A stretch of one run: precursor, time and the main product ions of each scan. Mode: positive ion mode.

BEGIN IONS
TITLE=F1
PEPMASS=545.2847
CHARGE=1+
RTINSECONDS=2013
325.2516 5
381.3672 2
435.1744 100
473.3060 2
485.3334 2
489.2574 19
509.4336 4
510.4308 2
513.3951 4
527.5799 15
528.6010 8
END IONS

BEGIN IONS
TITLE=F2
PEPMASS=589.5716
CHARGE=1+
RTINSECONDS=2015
167.0031 3
215.7527 3
296.2518 3
308.2072 4
308.7435 100
400.1714 2
433.3102 3
565.3456 3
569.7141 3
END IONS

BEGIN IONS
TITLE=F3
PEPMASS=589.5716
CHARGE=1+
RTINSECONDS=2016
273.2979 2
282.3066 9
291.3151 5
308.3217 38
308.9878 4
449.3746 100
449.9892 4
529.5013 2
533.3438 2
571.5779 12
572.6299 5
END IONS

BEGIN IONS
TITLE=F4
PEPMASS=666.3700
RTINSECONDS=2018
133.0873 7
177.1138 2
271.2083 4
279.1173 5
311.2975 27
335.1805 9
453.1265 3
509.1900 25
565.2538 19
621.3165 100
END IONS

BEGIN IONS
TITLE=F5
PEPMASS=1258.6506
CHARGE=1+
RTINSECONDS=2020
311.3248 10
443.4500 5
602.3986 3
622.3436 14
649.4875 10
723.4458 6
800.2682 10
801.3989 3
857.6309 13
1026.4862 15
1158.8741 20
1183.9460 5
1209.8804 10
1216.1180 8
1240.2067 9
1241.0067 6
1241.9836 100
END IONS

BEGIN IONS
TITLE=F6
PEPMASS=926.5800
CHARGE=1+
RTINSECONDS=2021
111.9815 85
181.0664 79
454.3164 81
619.0673 76
701.7587 100
730.6574 97
END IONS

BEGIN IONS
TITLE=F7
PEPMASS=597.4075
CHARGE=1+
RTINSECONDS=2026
163.1144 3
170.1556 68
198.1872 25
219.1764 100
339.3040 40
367.3351 72
END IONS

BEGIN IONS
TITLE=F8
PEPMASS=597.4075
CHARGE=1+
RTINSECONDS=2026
203.1272 2
219.1386 100
219.7805 6
339.3334 26
367.3833 56
524.3301 4
579.7800 9
580.4089 11
END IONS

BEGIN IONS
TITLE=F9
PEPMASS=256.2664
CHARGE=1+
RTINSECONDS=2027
100.0428 10
111.0983 12
116.1045 19
130.1301 32
144.1118 11
158.1637 40
177.2228 23
185.2035 11
196.2427 30
199.0147 4
238.2201 100
241.1880 29
END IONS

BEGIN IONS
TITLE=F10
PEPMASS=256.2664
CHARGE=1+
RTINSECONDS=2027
110.0235 32
114.1052 49
117.0831 30
149.1076 31
163.2106 40
172.1897 100
181.2206 52
183.1071 46
186.2213 86
238.2797 87
239.8529 67
END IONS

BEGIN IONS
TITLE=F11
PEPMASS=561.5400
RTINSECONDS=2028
245.3015 8
279.3506 5
280.2406 100
281.2694 3
282.3082 42
308.2797 3
325.3341 4
330.4109 3
333.3503 4
373.4594 3
378.0919 3
393.1227 3
446.8716 3
451.1986 30
457.5392 11
458.5082 6
459.8529 4
473.5662 3
482.2251 3
487.6530 3
489.3581 5
501.7096 3
505.4457 5
506.2241 3
508.2921 3
525.5046 6
526.6165 23
527.7531 7
531.4709 8
532.3658 3
533.6342 3
543.5446 30
544.6052 67
545.5726 4
550.0822 3
552.9771 3
END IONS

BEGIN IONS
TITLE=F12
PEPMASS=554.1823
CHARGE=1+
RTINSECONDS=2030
392.1292 2
482.4617 10
536.5864 12
537.4589 100
END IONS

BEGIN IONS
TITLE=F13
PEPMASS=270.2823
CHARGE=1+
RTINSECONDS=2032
69.0651 4
83.1055 6
102.1172 33
111.1001 5
113.1185 4
116.1185 22
121.1116 6
129.9301 3
137.1192 8
149.1351 3
151.1018 3
158.0816 100
159.1914 3
172.1571 8
181.0800 2
186.1581 10
197.1469 15
198.1951 11
206.1259 5
207.1215 4
208.0507 3
213.2632 4
214.1720 18
215.2137 40
216.1606 30
217.2133 5
224.2710 5
234.2169 19
238.2390 3
242.1859 3
251.2711 15
252.2662 66
253.1692 66
254.2736 8
255.2896 4
268.1113 3
END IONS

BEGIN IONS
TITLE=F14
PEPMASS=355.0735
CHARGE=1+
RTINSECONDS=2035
266.9503 100
269.0104 3
282.1846 5
283.2297 4
285.0068 10
319.3244 2
336.2657 5
337.2761 11
338.9773 5
END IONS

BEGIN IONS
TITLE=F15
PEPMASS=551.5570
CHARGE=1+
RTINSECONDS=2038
270.3087 46
282.3046 100
295.3117 4
300.0764 4
334.2859 3
422.4508 4
461.5307 4
479.5705 7
489.5629 2
491.2832 5
493.3581 5
495.3821 18
533.5486 15
534.5525 4
542.9164 4
END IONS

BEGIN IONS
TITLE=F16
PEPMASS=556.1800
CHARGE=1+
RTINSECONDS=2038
229.7613 4
263.2304 6
271.1248 5
275.2547 6
277.1711 7
289.1782 5
291.2007 4
296.2089 3
299.2463 5
300.2213 10
310.3559 7
311.2810 6
312.3590 9
328.3212 4
345.1183 5
381.3480 4
412.4409 5
421.9347 3
426.3492 6
468.4181 5
484.2499 15
485.1976 5
493.5830 8
495.1613 5
496.2359 6
497.2936 3
498.9785 8
500.3834 89
510.6122 3
511.3168 16
513.3417 3
520.5332 5
521.5422 17
538.3781 45
539.4801 100
547.6888 18
END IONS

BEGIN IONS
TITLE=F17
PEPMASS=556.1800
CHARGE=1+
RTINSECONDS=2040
172.1210 6
185.0271 7
220.1168 5
246.0960 5
257.2775 10
274.2762 6
297.1631 11
299.3077 8
300.2475 7
305.2371 5
310.2782 17
311.3178 12
334.2888 7
343.2567 5
367.3446 5
373.1864 5
387.2969 6
390.2835 9
402.3592 8
421.6901 7
479.4733 6
484.5009 9
493.5366 8
496.4484 12
498.4770 5
499.3012 27
500.2930 96
502.4541 6
511.3685 34
521.5288 12
527.5747 6
532.2703 6
537.5244 5
538.4828 53
539.4423 100
547.7702 33
END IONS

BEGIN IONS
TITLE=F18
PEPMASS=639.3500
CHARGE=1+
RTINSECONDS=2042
331.1330 3
337.0277 2
338.0298 2
339.0315 2
387.1972 3
393.0912 4
394.0940 7
395.0956 7
433.1581 5
526.1880 11
527.1915 23
582.2504 23
583.2543 100
END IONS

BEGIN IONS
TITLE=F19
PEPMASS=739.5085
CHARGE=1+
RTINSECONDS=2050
134.1189 1
170.0578 9
219.1767 46
303.1696 10
388.2276 1
521.3392 28
721.4973 2
739.5090 100
END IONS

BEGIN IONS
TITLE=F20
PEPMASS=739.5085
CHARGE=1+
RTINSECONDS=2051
169.9974 3
203.1165 5
219.1254 63
303.1997 12
388.3195 4
521.3602 100
522.4371 2
549.3043 2
683.4708 5
721.5872 11
END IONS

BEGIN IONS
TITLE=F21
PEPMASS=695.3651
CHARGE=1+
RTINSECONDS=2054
103.0381 4
117.0560 28
131.9731 4
133.0872 23
137.1563 4
161.0836 4
264.9269 4
311.2972 100
344.3137 4
452.2896 5
460.9438 5
464.1674 5
583.2626 10
611.2714 4
END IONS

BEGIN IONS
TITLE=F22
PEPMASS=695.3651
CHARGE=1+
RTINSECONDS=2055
303.2824 2
311.2491 100
339.3434 3
350.3394 4
384.9520 3
396.1999 3
411.3571 2
415.1567 3
417.2875 3
464.1414 3
477.2682 6
489.2680 2
526.0848 2
552.5758 3
553.8172 7
565.3797 3
571.8879 4
582.5322 3
592.4493 2
597.7833 3
610.5436 2
615.3567 2
622.3873 10
623.2031 2
632.7599 4
637.4625 48
639.4337 16
640.3537 2
648.4673 2
649.6605 2
663.4426 3
666.2103 2
675.8834 3
677.6041 9
678.5090 11
687.0239 8
END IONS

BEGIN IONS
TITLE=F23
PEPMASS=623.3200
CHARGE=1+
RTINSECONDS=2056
147.1184 3
148.1217 1
189.1659 1
190.1697 1
239.0495 1
240.0526 1
244.9996 2
246.0029 1
279.1181 1
295.1129 1
296.1157 1
321.0309 1
322.0350 1
352.1791 1
377.0961 2
378.0984 2
379.1001 1
433.1588 13
434.1619 23
435.1649 10
510.1971 1
566.2582 1
567.2600 1
623.3239 100
END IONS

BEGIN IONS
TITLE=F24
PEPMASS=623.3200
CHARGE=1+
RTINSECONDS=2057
215.1034 3
216.1731 5
239.0956 3
245.1406 4
271.2231 3
272.2035 5
273.2260 4
279.1686 5
280.1091 4
295.1094 5
296.1898 5
311.3321 7
312.3258 4
321.0992 6
335.1748 5
336.2827 6
337.2390 4
351.2738 5
352.3016 8
361.1769 5
377.1298 11
378.1082 11
417.2175 31
433.1917 64
434.2015 100
435.1890 25
453.3078 5
454.2493 9
455.2481 3
509.2650 4
510.2510 28
511.2640 27
565.3024 3
566.3383 37
567.3190 61
614.3923 10
END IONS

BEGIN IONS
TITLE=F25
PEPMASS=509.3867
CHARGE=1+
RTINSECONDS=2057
175.0175 1
223.0545 53
241.0652 7
279.1176 17
297.1285 7
397.0644 8
453.1281 36
509.3872 100
END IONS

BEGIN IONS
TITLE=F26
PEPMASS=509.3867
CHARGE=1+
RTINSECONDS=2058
223.0146 12
279.0869 7
397.0533 4
453.1315 100
454.1124 6
509.3933 41
END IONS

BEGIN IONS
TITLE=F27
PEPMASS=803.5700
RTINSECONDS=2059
203.1172 6
204.1491 8
219.1063 100
220.1282 90
221.1680 17
368.2942 2
376.8462 3
383.7017 3
407.3113 4
415.8542 3
451.3240 4
546.6012 3
547.4347 4
561.3384 12
562.2883 7
583.5654 3
595.8345 4
600.2047 5
617.2383 12
618.3705 38
659.1456 4
673.5500 13
674.5015 22
709.3810 3
713.3813 2
728.6390 4
729.8981 5
730.5940 15
747.3390 4
759.4540 3
768.5394 6
772.5251 3
775.5118 4
784.7578 10
785.6288 20
786.5350 75
END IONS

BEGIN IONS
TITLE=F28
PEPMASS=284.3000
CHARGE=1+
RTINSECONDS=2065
110.0949 3
111.1328 4
128.1412 3
129.1449 3
136.1307 2
139.1151 3
142.1240 3
143.1618 3
149.1161 3
150.1027 4
151.1601 5
152.1309 3
156.2050 3
157.1577 3
164.1280 5
165.1904 2
170.1219 2
171.2037 3
184.1771 3
185.1559 4
192.1780 3
199.2412 4
200.2376 2
212.2573 2
213.2694 3
214.1172 2
227.2570 3
247.3112 8
248.2213 60
249.2230 46
266.2322 94
267.2318 100
END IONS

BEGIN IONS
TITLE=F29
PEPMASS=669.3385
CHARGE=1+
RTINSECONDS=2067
181.0279 19
189.0330 3
227.0493 3
245.0965 9
283.1123 13
313.1232 31
339.1757 4
353.1909 3
369.1866 100
383.2025 4
501.1488 3
557.2122 50
613.2754 93
624.3252 2
669.3383 45
END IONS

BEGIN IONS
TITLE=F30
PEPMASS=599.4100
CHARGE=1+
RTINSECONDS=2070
100.0193 3
101.9750 3
120.9837 5
126.0283 3
163.1128 3
179.0492 4
183.1507 4
192.9663 4
205.2052 3
219.1765 96
220.1798 100
221.1831 37
226.0817 3
307.1728 3
313.1204 3
336.9332 4
353.1920 6
390.8640 4
393.3977 4
414.3936 3
453.1873 3
525.1691 4
543.2114 5
END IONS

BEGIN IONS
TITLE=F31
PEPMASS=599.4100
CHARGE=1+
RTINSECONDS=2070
219.1236 86
220.1332 100
221.1213 40
367.3656 2
368.4037 2
525.4206 4
526.2863 8
543.3159 5
581.1840 8
582.2667 39
END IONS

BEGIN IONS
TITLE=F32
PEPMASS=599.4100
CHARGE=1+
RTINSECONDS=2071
219.1454 90
220.1405 100
221.1427 42
525.1504 5
526.3073 9
543.3364 5
581.6053 10
582.3831 30
END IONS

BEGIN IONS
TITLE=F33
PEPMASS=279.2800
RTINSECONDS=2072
95.0854 9
95.9441 10
148.1331 8
149.0232 9
149.1329 9
210.9283 8
223.0542 100
262.2297 12
END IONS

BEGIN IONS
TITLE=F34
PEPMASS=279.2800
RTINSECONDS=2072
83.0993 5
123.1238 8
135.1740 3
139.1490 3
142.1854 6
149.1111 21
158.0665 3
162.1459 5
163.2131 12
165.1499 12
167.0240 4
181.1512 3
184.0223 5
192.1794 2
195.2450 4
197.1730 4
197.7921 3
205.1969 45
210.1015 3
215.2754 13
223.1634 67
233.1986 8
243.1396 3
244.2894 10
245.2532 23
247.1644 3
251.1405 3
252.3055 3
261.2688 100
262.2142 45
263.3282 39
264.0180 3
END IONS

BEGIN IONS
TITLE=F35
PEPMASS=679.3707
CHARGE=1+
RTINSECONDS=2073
184.0858 39
196.0563 14
210.9887 13
233.2164 18
254.7721 9
291.1897 21
309.2822 16
329.3321 52
337.2925 16
351.2573 22
356.2166 18
385.3808 19
386.2639 13
409.1960 10
416.4436 22
437.4388 11
446.5127 30
460.2223 37
461.2776 24
473.1254 30
492.0603 16
493.5768 11
505.4496 60
516.0812 10
546.4988 20
550.5416 15
561.5532 14
598.9771 45
619.8911 21
621.4998 100
622.3676 36
623.3764 22
635.4210 14
638.3591 11
661.5622 15
662.6889 36
END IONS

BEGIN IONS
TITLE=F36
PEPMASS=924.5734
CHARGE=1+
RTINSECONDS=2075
259.1409 8
287.9952 8
347.2535 7
488.4481 16
506.2391 29
507.3588 100
508.3661 38
509.4302 12
550.2953 6
614.0983 4
623.6263 4
628.3594 6
632.6028 7
640.0334 7
641.4661 13
643.3507 67
705.6371 5
706.6455 47
736.6409 7
737.5295 7
754.8759 3
763.6522 7
769.6250 10
793.7010 18
831.7512 8
845.3032 6
859.2194 7
866.6744 6
868.6033 4
906.2570 9
906.8813 6
907.8849 11
END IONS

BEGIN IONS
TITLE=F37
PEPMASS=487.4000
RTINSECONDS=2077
315.3144 5
319.1096 8
345.3949 2
375.1754 100
431.2391 32
END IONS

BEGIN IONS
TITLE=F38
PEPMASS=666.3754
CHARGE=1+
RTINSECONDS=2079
215.1456 3
223.0542 3
271.2086 7
279.1174 8
335.1805 11
433.1586 4
453.1273 7
509.1904 39
565.2539 16
621.3167 100
END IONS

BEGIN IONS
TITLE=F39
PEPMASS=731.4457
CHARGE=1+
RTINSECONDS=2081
184.0182 3
602.4233 2
619.3882 4
658.4402 22
671.5909 3
675.4376 27
686.4557 3
714.3657 100
715.8579 3
END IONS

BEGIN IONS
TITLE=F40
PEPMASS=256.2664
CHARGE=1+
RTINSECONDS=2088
111.1219 32
116.1530 65
125.1112 13
139.0254 49
144.0910 28
157.1832 66
158.1316 71
163.1687 46
165.0057 34
171.1845 33
196.0249 9
200.1671 24
201.1364 20
213.1910 44
220.1286 7
221.1675 37
224.2231 22
239.2213 100
END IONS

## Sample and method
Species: Mus musculus
MS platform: LTQ Orbitrap Velos
Preparation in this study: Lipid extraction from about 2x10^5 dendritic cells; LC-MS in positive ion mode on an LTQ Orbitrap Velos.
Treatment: mock inoculum
Material: dendritic cells
Time: 4 h
Method: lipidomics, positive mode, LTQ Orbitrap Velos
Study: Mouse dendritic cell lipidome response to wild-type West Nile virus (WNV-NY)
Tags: omics, proteomics, West Nile virus
